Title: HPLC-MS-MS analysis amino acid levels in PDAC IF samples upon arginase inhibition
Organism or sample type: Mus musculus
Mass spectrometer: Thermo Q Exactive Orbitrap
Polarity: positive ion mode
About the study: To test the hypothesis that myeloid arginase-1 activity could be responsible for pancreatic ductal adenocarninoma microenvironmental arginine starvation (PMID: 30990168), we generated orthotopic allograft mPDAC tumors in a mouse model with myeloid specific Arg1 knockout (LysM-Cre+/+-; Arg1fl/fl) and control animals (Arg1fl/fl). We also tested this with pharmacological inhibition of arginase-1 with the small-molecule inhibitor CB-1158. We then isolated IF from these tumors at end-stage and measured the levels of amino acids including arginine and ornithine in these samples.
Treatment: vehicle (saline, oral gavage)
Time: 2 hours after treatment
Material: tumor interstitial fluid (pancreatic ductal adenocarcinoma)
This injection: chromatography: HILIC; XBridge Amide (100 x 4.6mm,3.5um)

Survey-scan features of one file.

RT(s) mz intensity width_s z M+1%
548 320.964 1.7e5 12 - -
548 205.081 1.6e5 10 - -
548 173.021 1.6e5 16 - -
548 200.987 1.4e5 9 - -
548 79.987 1.2e5 9 - -
548 455.010 1.1e5 6 - -
548 242.997 1.1e5 10 - -
548 168.862 7.8e4 7 - -
548 379.913 5.5e4 7 - -
549 310.847 5.7e5 9 - -
549 261.928 4.7e5 7 - -
549 210.872 4.2e5 12 - -
549 138.919 3.7e5 13 - -
549 392.905 2.8e5 12 - -
549 195.977 2.8e5 7 - -
549 406.826 2.6e5 9 - -
549 116.891 2.6e5 13 - -
549 278.951 2.2e5 7 - -
549 152.022 2.1e5 22 - -
549 408.823 2.0e5 9 - -
549 212.870 1.9e5 12 - -
549 191.982 1.9e5 12 - -
549 248.896 1.5e5 12 - -
549 196.952 1.5e5 19 - -
549 263.943 1.3e5 7 - -
549 312.844 1.2e5 7 - -
549 180.871 1.2e5 10 - -
549 167.965 1.1e5 10 - -
549 205.961 1.1e5 7 - -
549 153.949 1.0e5 12 - -
549 266.839 9.8e4 9 - -
549 154.955 9.5e4 9 - -
549 490.882 9.2e4 6 - -
549 249.928 7.9e4 7 - -
549 428.940 7.5e4 9 - -
549 236.905 5.5e4 6 - -
549 267.971 4.3e4 9 - -
550 220.901 7.0e5 12 - -
550 334.873 6.4e5 10 - -
550 246.917 4.7e5 10 - -
